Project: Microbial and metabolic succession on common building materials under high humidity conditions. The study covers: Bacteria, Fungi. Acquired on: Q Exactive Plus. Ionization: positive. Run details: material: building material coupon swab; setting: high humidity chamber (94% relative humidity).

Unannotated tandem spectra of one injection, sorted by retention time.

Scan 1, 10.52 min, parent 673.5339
{"MZ": [75.027, 76.026, 93.037, 117.073, 240.994, 286.219, 304.229, 305.230, 328.264, 360.238, 412.751],
 "i": [100, 1, 27, 37, 1, 14, 21, 2, 10, 1, 1]}

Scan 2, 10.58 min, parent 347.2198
{"MZ": [75.027, 83.086, 93.037, 117.073, 175.039, 175.075, 177.054, 179.033, 189.054, 201.091, 217.122, 227.106, 245.117, 246.120, 286.219, 287.222, 304.229, 305.232],
 "i": [88, 13, 19, 19, 19, 7, 8, 9, 17, 8, 10, 20, 100, 13, 39, 12, 35, 11]}

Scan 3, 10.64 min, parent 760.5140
{"MZ": [121.065, 266.092, 321.147, 322.156, 323.160, 333.147, 334.155, 335.157, 368.190, 368.206, 368.258, 369.204, 369.261, 389.208, 390.213, 402.217, 403.220, 423.478],
 "i": [6, 12, 6, 15, 22, 6, 19, 5, 4, 3, 100, 13, 13, 4, 4, 22, 5, 3]}

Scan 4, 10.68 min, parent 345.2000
{"MZ": [75.027, 93.037, 117.073, 173.059, 189.054, 201.054, 215.106, 217.086, 225.090, 230.211, 233.117, 242.229, 243.101, 244.105, 261.112, 286.219, 289.143, 304.229],
 "i": [100, 27, 31, 2, 2, 17, 5, 3, 2, 6, 4, 3, 22, 3, 6, 60, 6, 83]}

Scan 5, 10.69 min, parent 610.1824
{"MZ": [73.047, 91.058, 149.044, 167.055, 221.084, 239.094, 268.978, 281.050, 285.009, 286.010, 299.061, 300.061, 344.976, 355.068, 356.069, 400.986, 415.040, 418.995],
 "i": [98, 45, 36, 23, 50, 55, 46, 25, 89, 15, 54, 5, 11, 100, 20, 12, 5, 18]}

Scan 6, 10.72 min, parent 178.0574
{"MZ": [59.050, 67.055, 73.029, 142.924, 149.023, 150.026, 165.163],
 "i": [5, 3, 3, 3, 100, 82, 3]}

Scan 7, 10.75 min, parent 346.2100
{"MZ": [75.027, 83.086, 93.037, 117.073, 189.054, 201.054, 215.106, 230.211, 233.117, 243.101, 244.104, 245.117, 261.111, 286.219, 287.221, 289.142, 304.229, 305.232],
 "i": [100, 6, 28, 30, 5, 18, 6, 6, 4, 24, 6, 24, 7, 57, 6, 7, 77, 9]}

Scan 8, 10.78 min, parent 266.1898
{"MZ": [88.052, 89.002, 98.985, 109.102, 197.119, 266.190],
 "i": [6, 6, 27, 10, 11, 100]}

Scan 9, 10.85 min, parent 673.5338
{"MZ": [57.070, 75.027, 89.060, 93.037, 117.073, 133.086, 187.242, 234.262, 286.219, 304.229, 328.266, 360.240, 406.342, 411.862, 417.156, 455.718, 483.034, 571.175],
 "i": [2, 100, 16, 28, 34, 4, 2, 2, 19, 25, 9, 2, 2, 2, 2, 3, 2, 2]}

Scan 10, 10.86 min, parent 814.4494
{"MZ": [121.065, 122.068, 147.080, 160.076, 162.091, 174.091, 176.107, 190.123, 201.103, 203.116, 294.149, 312.158, 321.158, 323.174, 324.180, 334.155, 357.180, 403.666],
 "i": [100, 3, 5, 8, 3, 3, 6, 3, 2, 2, 7, 2, 3, 11, 2, 3, 29, 2]}

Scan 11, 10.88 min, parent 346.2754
{"MZ": [75.027, 76.026, 93.037, 117.073, 189.054, 201.054, 230.211, 242.229, 243.101, 245.117, 260.240, 286.219, 287.221, 304.229, 305.232],
 "i": [100, 3, 24, 21, 1, 3, 4, 4, 3, 4, 2, 53, 7, 49, 6]}

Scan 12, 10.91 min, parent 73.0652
{"MZ": [53.800, 54.042, 59.266, 73.065],
 "i": [29, 37, 39, 100]}

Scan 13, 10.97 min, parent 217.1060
{"MZ": [69.071, 89.059, 111.044, 111.117, 155.070, 161.060, 173.080, 217.104],
 "i": [14, 7, 31, 10, 49, 8, 53, 100]}

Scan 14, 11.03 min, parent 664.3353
{"MZ": [67.084, 100.972, 110.063, 112.019, 135.994, 151.039, 235.132, 241.085, 246.114, 254.092, 297.147, 382.119, 455.457, 472.690, 474.803],
 "i": [4, 5, 4, 5, 5, 19, 38, 100, 6, 7, 82, 6, 5, 7, 5]}

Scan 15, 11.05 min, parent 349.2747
{"MZ": [57.071, 75.027, 76.026, 76.030, 77.023, 93.037, 94.036, 95.034, 119.069, 230.211, 246.121, 282.184, 287.223, 288.217, 289.222, 305.233, 306.229, 307.230],
 "i": [4, 63, 22, 6, 100, 19, 4, 32, 15, 21, 5, 4, 7, 40, 10, 11, 73, 19]}

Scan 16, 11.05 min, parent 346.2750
{"MZ": [57.071, 75.027, 76.026, 76.030, 93.037, 117.073, 201.054, 230.211, 242.229, 243.101, 245.117, 260.239, 286.219, 287.221, 304.229, 305.231],
 "i": [1, 100, 3, 1, 23, 21, 1, 5, 4, 1, 1, 2, 51, 6, 45, 6]}

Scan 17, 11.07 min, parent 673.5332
{"MZ": [75.027, 93.037, 116.853, 117.073, 136.854, 163.965, 267.122, 286.218, 304.229, 316.041, 323.184, 328.266, 329.269, 422.322, 545.414],
 "i": [100, 28, 1, 39, 2, 1, 3, 15, 22, 2, 2, 11, 2, 2, 2]}

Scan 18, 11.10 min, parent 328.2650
{"MZ": [75.027, 76.026, 93.037, 98.985, 117.073, 242.231, 245.116, 285.183, 286.189, 286.219, 287.223, 301.179, 302.183, 303.196, 304.230, 305.231, 313.273, 328.265],
 "i": [100, 3, 25, 3, 21, 2, 3, 4, 1, 16, 3, 14, 3, 4, 18, 3, 10, 16]}

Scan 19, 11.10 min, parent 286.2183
{"MZ": [69.070, 75.026, 93.037, 161.059, 162.062, 173.060, 175.076, 187.075, 188.079, 211.112, 216.114, 217.122, 229.099, 229.122, 230.125, 242.230, 243.139, 286.220],
 "i": [12, 24, 10, 73, 12, 7, 3, 24, 5, 3, 3, 8, 3, 100, 30, 5, 3, 12]}

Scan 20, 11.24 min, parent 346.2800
{"MZ": [75.027, 76.026, 83.086, 93.037, 117.073, 175.039, 230.210, 242.230, 243.101, 245.117, 260.241, 261.111, 262.116, 273.112, 286.219, 287.221, 304.229, 305.232],
 "i": [100, 3, 8, 26, 32, 2, 5, 2, 2, 13, 2, 5, 2, 2, 52, 8, 76, 13]}

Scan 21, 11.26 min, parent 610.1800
{"MZ": [73.047, 75.026, 91.058, 149.044, 167.055, 221.084, 239.094, 268.978, 281.050, 285.009, 286.009, 299.061, 300.063, 344.974, 355.068, 356.068, 400.984, 418.995],
 "i": [96, 3, 33, 36, 19, 50, 52, 37, 23, 92, 10, 51, 7, 14, 100, 18, 11, 12]}

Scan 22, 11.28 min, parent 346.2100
{"MZ": [75.027, 83.086, 93.037, 117.073, 189.091, 191.033, 243.101, 245.117, 261.111, 262.115, 273.112, 286.219, 287.222, 299.162, 304.229, 305.231, 316.165, 317.173],
 "i": [100, 9, 30, 32, 12, 8, 7, 8, 43, 12, 14, 59, 7, 7, 85, 10, 7, 8]}

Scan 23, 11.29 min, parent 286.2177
{"MZ": [51.034, 53.084, 60.079, 69.070, 75.027, 93.037, 104.866, 111.117, 160.957, 161.060, 173.060, 174.062, 229.122, 230.125, 242.230],
 "i": [3, 3, 3, 7, 17, 4, 3, 4, 4, 21, 30, 4, 100, 27, 5]}

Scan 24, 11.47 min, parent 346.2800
{"MZ": [71.086, 75.027, 76.026, 76.030, 83.086, 93.037, 117.073, 189.090, 230.210, 242.230, 243.101, 245.117, 261.111, 262.114, 286.218, 287.221, 304.229, 305.232],
 "i": [1, 100, 3, 1, 3, 30, 34, 1, 7, 2, 3, 8, 7, 2, 54, 8, 80, 13]}

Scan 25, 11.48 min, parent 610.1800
{"MZ": [73.047, 91.058, 149.045, 167.055, 221.084, 239.094, 240.095, 268.978, 281.050, 285.009, 286.008, 299.060, 300.061, 344.975, 355.068, 356.068, 400.985, 418.995],
 "i": [80, 35, 32, 14, 46, 43, 5, 42, 20, 81, 9, 54, 5, 14, 100, 15, 9, 15]}

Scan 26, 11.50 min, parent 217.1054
{"MZ": [59.951, 72.919, 96.991, 97.984, 111.044, 148.812, 155.070, 173.080, 217.104],
 "i": [7, 7, 7, 7, 12, 8, 19, 18, 100]}

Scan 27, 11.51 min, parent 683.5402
{"MZ": [305.210, 306.214, 313.273, 314.276, 328.264, 331.283, 332.286, 346.276, 353.264, 354.268, 357.299],
 "i": [17, 3, 15, 3, 1, 12, 3, 3, 100, 9, 1]}

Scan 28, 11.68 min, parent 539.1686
{"MZ": [149.023, 269.081, 270.088, 271.091, 279.158, 281.247, 305.208, 313.272, 314.278, 328.266, 331.283, 345.207, 346.276, 353.265, 354.269, 368.259, 369.239, 455.334],
 "i": [2, 5, 100, 10, 2, 2, 8, 17, 4, 7, 15, 4, 8, 31, 6, 2, 2, 5]}

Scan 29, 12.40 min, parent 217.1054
{"MZ": [95.085, 111.044, 155.070, 173.081, 217.104],
 "i": [3, 7, 19, 25, 100]}

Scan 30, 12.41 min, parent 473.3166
{"MZ": [54.065, 72.916, 80.053, 113.906, 143.917, 148.810, 197.212, 249.069, 305.129, 306.133, 345.855, 361.191, 362.193, 417.255, 442.140, 455.729],
 "i": [1, 2, 2, 2, 2, 2, 1, 6, 36, 7, 2, 100, 17, 8, 2, 2]}

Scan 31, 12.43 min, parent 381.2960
{"MZ": [149.023, 157.906, 249.763, 279.157, 286.221, 310.310, 328.265, 329.269, 341.304, 341.343, 342.307, 346.274, 359.314, 360.318, 361.317, 368.259, 376.341, 381.297],
 "i": [4, 2, 2, 3, 2, 3, 13, 3, 44, 3, 12, 20, 41, 10, 2, 7, 9, 100]}

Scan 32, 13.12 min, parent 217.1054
{"MZ": [69.070, 111.044, 155.070, 173.080, 217.104],
 "i": [5, 6, 22, 27, 100]}

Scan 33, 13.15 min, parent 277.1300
{"MZ": [58.915, 79.114, 115.039, 117.020, 129.018, 148.806, 157.049, 184.095],
 "i": [5, 5, 10, 7, 13, 7, 100, 6]}

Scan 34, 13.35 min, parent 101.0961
{"MZ": [50.638, 51.182, 58.066, 59.061, 66.119, 81.851],
 "i": [9, 7, 13, 100, 7, 8]}

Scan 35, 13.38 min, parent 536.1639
{"MZ": [73.047, 91.058, 149.045, 167.055, 168.815, 221.084, 223.063, 225.043, 239.093, 281.050, 282.051, 299.061, 300.062, 344.975, 345.972, 350.869, 359.027, 415.036],
 "i": [17, 3, 39, 22, 2, 8, 7, 3, 3, 38, 3, 100, 14, 19, 3, 2, 4, 11]}

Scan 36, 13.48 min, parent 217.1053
{"MZ": [111.044, 147.033, 155.070, 173.080, 217.104],
 "i": [9, 6, 31, 23, 100]}

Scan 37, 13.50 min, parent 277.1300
{"MZ": [114.988, 115.039, 129.018, 133.049, 157.049, 166.808],
 "i": [4, 11, 22, 9, 100, 5]}

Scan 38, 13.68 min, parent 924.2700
{"MZ": [73.047, 91.058, 149.045, 167.055, 223.063, 225.042, 227.022, 268.977, 281.050, 285.009, 286.010, 299.061, 324.986, 341.016, 355.068, 356.069, 359.026, 360.027],
 "i": [75, 29, 25, 11, 21, 17, 7, 30, 23, 82, 7, 56, 7, 30, 100, 14, 76, 10]}

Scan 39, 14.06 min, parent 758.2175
{"MZ": [73.047, 83.868, 91.058, 91.976, 109.123, 149.044, 164.804, 167.057, 221.085, 225.043, 239.095, 281.052, 299.061, 300.066, 341.018, 344.976, 359.027, 497.272],
 "i": [42, 7, 10, 7, 7, 48, 7, 10, 15, 13, 16, 49, 100, 9, 13, 16, 48, 8]}

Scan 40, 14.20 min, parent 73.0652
{"MZ": [62.692, 70.333, 73.065],
 "i": [45, 48, 100]}

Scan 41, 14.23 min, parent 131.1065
{"MZ": [73.065, 74.938, 78.999, 88.005, 89.002, 97.010, 98.007, 98.961, 100.014, 106.015, 115.964, 116.972, 117.960],
 "i": [2, 2, 6, 100, 16, 52, 9, 6, 3, 2, 82, 4, 16]}

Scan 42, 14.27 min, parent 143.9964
{"MZ": [56.965, 61.008, 70.013, 71.011, 72.009, 79.018, 81.015, 84.960, 88.023, 97.029, 100.112, 102.955, 102.970, 103.956, 104.009, 120.965, 121.966, 122.019],
 "i": [15, 7, 42, 1, 1, 100, 3, 59, 39, 2, 3, 2, 4, 5, 1, 2, 3, 4]}

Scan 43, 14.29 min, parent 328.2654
{"MZ": [75.027, 76.026, 84.960, 93.037, 98.984, 117.073, 264.921, 274.126, 286.219, 286.344, 287.800, 304.230],
 "i": [100, 3, 15, 36, 39, 17, 2, 3, 12, 3, 3, 15]}

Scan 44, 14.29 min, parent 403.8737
{"MZ": [80.074, 212.220, 214.917, 232.927, 250.939, 253.075, 261.042, 279.054, 297.063, 298.067, 311.852],
 "i": [4, 4, 100, 98, 21, 6, 7, 60, 57, 5, 5]}

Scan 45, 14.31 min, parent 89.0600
{"MZ": [56.965, 61.029, 72.045, 72.081, 89.060],
 "i": [82, 76, 100, 38, 6]}

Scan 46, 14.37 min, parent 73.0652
{"MZ": [55.055, 56.050, 66.866, 73.065],
 "i": [15, 10, 9, 100]}

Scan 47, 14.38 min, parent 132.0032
{"MZ": [60.045, 72.938, 73.065, 78.999, 79.018, 88.005, 89.002, 90.948, 97.010, 98.007, 98.961, 100.014, 100.957, 106.015, 113.964, 115.964, 116.973, 117.959],
 "i": [2, 41, 3, 6, 3, 100, 42, 9, 47, 19, 7, 6, 3, 2, 34, 88, 5, 32]}

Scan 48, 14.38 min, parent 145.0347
{"MZ": [62.930, 67.935, 69.034, 78.998, 81.015, 84.960, 85.029, 85.946, 85.963, 90.020, 97.007, 100.112, 103.956, 104.009, 108.962, 121.966, 122.019, 126.972],
 "i": [4, 2, 1, 6, 5, 5, 1, 5, 2, 2, 2, 27, 21, 31, 2, 14, 100, 13]}

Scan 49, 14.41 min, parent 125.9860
{"MZ": [56.965, 67.935, 81.070, 84.938, 84.960, 85.946, 102.948, 108.961, 109.101],
 "i": [5, 24, 6, 7, 100, 13, 4, 6, 4]}

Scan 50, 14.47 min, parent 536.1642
{"MZ": [70.967, 73.048, 108.962, 136.889, 149.034, 149.044, 167.055, 239.093, 257.101, 281.051, 299.060, 344.975, 359.025, 366.227, 378.981, 400.398, 509.376, 520.801],
 "i": [6, 12, 7, 7, 8, 53, 13, 8, 7, 45, 100, 11, 8, 7, 8, 7, 8, 9]}

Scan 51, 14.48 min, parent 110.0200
{"MZ": [56.965, 69.071, 70.013, 72.938, 77.999, 79.018, 87.004, 88.005, 88.023, 90.948, 96.010, 97.010],
 "i": [6, 2, 3, 21, 6, 8, 100, 8, 4, 7, 14, 6]}

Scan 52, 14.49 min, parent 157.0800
{"MZ": [56.965, 69.070, 74.938, 78.997, 92.948, 93.070, 95.086, 97.008, 97.065, 97.992, 106.992, 111.969, 113.964, 115.964, 125.002, 133.974, 139.112, 157.083],
 "i": [24, 9, 25, 17, 3, 3, 3, 6, 3, 7, 39, 15, 7, 100, 14, 6, 3, 30]}

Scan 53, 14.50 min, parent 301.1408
{"MZ": [90.021, 113.964, 206.888, 208.883, 218.868, 219.898, 224.898, 226.893, 231.018, 236.877, 236.949, 237.908, 244.105, 245.079, 245.117, 250.893, 254.887, 301.140],
 "i": [7, 10, 46, 36, 30, 49, 12, 12, 7, 100, 7, 95, 10, 7, 41, 7, 49, 63]}

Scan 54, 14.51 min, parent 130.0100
{"MZ": [69.070, 70.942, 72.938, 77.999, 78.997, 84.045, 86.007, 87.004, 88.005, 88.076, 89.060, 96.009, 97.009, 111.968, 112.967, 113.964, 114.965, 115.964],
 "i": [2, 2, 5, 4, 2, 1, 2, 41, 3, 2, 2, 4, 2, 7, 5, 100, 1, 3]}

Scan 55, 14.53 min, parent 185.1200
{"MZ": [69.045, 75.027, 84.960, 98.962, 99.969, 102.970, 113.964, 114.956, 115.964, 116.972, 117.980, 125.986, 139.988, 143.063, 143.958, 143.996, 161.969, 167.098],
 "i": [5, 5, 100, 12, 44, 7, 8, 16, 15, 9, 62, 33, 6, 13, 21, 8, 13, 6]}

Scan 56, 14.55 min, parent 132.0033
{"MZ": [60.045, 72.938, 73.065, 78.999, 79.018, 87.004, 88.004, 89.002, 90.948, 97.010, 98.007, 98.961, 100.014, 113.964, 114.966, 115.964, 116.973, 117.959],
 "i": [3, 100, 3, 5, 3, 2, 68, 30, 25, 36, 15, 5, 3, 82, 4, 69, 3, 24]}

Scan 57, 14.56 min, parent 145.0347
{"MZ": [60.987, 62.930, 67.935, 78.998, 81.015, 84.960, 85.029, 85.946, 85.964, 97.008, 99.044, 100.112, 103.956, 104.009, 113.964, 121.966, 122.019, 126.972],
 "i": [1, 4, 2, 5, 1, 3, 1, 4, 1, 3, 2, 10, 16, 29, 1, 12, 100, 8]}

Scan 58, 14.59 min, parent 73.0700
{"MZ": [50.636, 51.879, 52.502, 54.443, 55.055, 56.050, 61.246, 66.714, 69.533],
 "i": [63, 53, 53, 58, 78, 100, 62, 60, 56]}

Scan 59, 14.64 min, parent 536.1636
{"MZ": [73.047, 75.888, 90.024, 97.982, 149.045, 167.056, 176.832, 221.085, 281.050, 299.061, 344.976, 508.558],
 "i": [7, 4, 5, 4, 40, 10, 5, 6, 42, 100, 8, 6]}

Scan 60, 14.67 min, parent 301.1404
{"MZ": [122.847, 137.133, 148.809, 204.885, 206.888, 208.883, 218.867, 218.910, 219.897, 224.899, 226.892, 236.877, 236.918, 237.907, 245.117, 254.889, 301.140],
 "i": [6, 6, 5, 6, 32, 23, 31, 6, 69, 10, 10, 74, 7, 100, 26, 21, 53]}

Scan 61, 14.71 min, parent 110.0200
{"MZ": [56.965, 67.055, 69.070, 70.013, 72.938, 77.999, 79.018, 87.004, 88.004, 88.023, 90.948, 96.009, 97.010],
 "i": [8, 2, 4, 4, 20, 11, 10, 100, 8, 3, 8, 12, 4]}

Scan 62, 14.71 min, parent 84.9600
{"MZ": [55.085, 56.965, 67.017, 84.960],
 "i": [14, 43, 100, 41]}

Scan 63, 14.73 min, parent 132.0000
{"MZ": [60.045, 72.938, 73.065, 78.999, 79.018, 88.004, 89.002, 90.948, 97.010, 98.007, 98.962, 100.014, 105.070, 113.964, 114.966, 115.964, 116.972, 117.959],
 "i": [3, 100, 4, 2, 2, 40, 14, 26, 20, 7, 2, 2, 2, 82, 2, 35, 2, 14]}

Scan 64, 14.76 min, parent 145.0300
{"MZ": [60.987, 62.930, 67.935, 69.034, 78.997, 81.070, 84.960, 85.946, 97.008, 99.044, 100.112, 103.956, 104.009, 108.962, 121.966, 122.019, 126.956, 126.972],
 "i": [2, 3, 2, 2, 5, 2, 6, 4, 3, 2, 12, 11, 31, 2, 8, 100, 1, 8]}

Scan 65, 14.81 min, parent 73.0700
{"MZ": [54.146, 55.055, 56.050, 66.307, 67.821, 71.393],
 "i": [57, 100, 68, 52, 54, 49]}

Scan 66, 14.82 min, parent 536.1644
{"MZ": [56.952, 58.066, 73.047, 91.058, 149.044, 167.055, 223.063, 237.017, 239.094, 270.238, 281.050, 299.060, 300.062, 344.975, 415.033],
 "i": [4, 5, 20, 5, 53, 29, 8, 6, 6, 6, 51, 100, 6, 22, 6]}

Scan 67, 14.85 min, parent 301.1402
{"MZ": [58.006, 62.898, 120.041, 206.889, 208.883, 218.867, 219.897, 236.878, 236.949, 237.908, 244.885, 245.078, 245.119, 254.889, 255.921, 291.256, 301.140],
 "i": [5, 5, 6, 10, 13, 7, 54, 61, 13, 100, 7, 8, 29, 24, 8, 7, 85]}

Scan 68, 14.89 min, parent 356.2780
{"MZ": [52.969, 72.916, 118.078, 126.057, 136.037, 161.095, 176.120, 177.091, 220.863, 229.223, 249.184, 262.050, 286.779, 287.889],
 "i": [5, 7, 11, 7, 7, 96, 32, 40, 8, 8, 100, 8, 8, 10]}

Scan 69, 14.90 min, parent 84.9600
{"MZ": [56.965, 67.017, 67.055, 84.960],
 "i": [100, 84, 20, 47]}

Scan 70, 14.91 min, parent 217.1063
{"MZ": [69.070, 83.049, 89.060, 101.060, 111.044, 111.117, 128.951, 129.070, 130.979, 131.001, 132.994, 155.070, 157.966, 173.080, 176.984, 177.007, 199.096, 217.105],
 "i": [60, 14, 12, 10, 44, 33, 6, 8, 7, 9, 7, 78, 7, 77, 16, 9, 8, 100]}

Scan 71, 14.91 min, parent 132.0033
{"MZ": [60.045, 72.938, 73.065, 73.938, 86.060, 86.097, 88.005, 89.002, 90.948, 97.010, 98.007, 105.070, 113.964, 115.964, 117.959],
 "i": [3, 100, 5, 2, 2, 1, 15, 6, 25, 9, 3, 3, 76, 14, 4]}

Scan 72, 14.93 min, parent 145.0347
{"MZ": [69.034, 78.997, 81.070, 84.960, 85.029, 85.946, 85.963, 97.008, 100.112, 103.956, 104.009, 108.961, 121.966, 122.019, 123.023, 126.956, 126.972],
 "i": [2, 5, 2, 7, 1, 4, 2, 3, 13, 10, 28, 1, 6, 100, 2, 1, 8]}

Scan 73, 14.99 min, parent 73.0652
{"MZ": [51.126, 53.301, 53.473, 55.055, 55.650, 56.050, 62.678, 64.177, 73.065],
 "i": [5, 5, 6, 31, 7, 17, 5, 5, 100]}
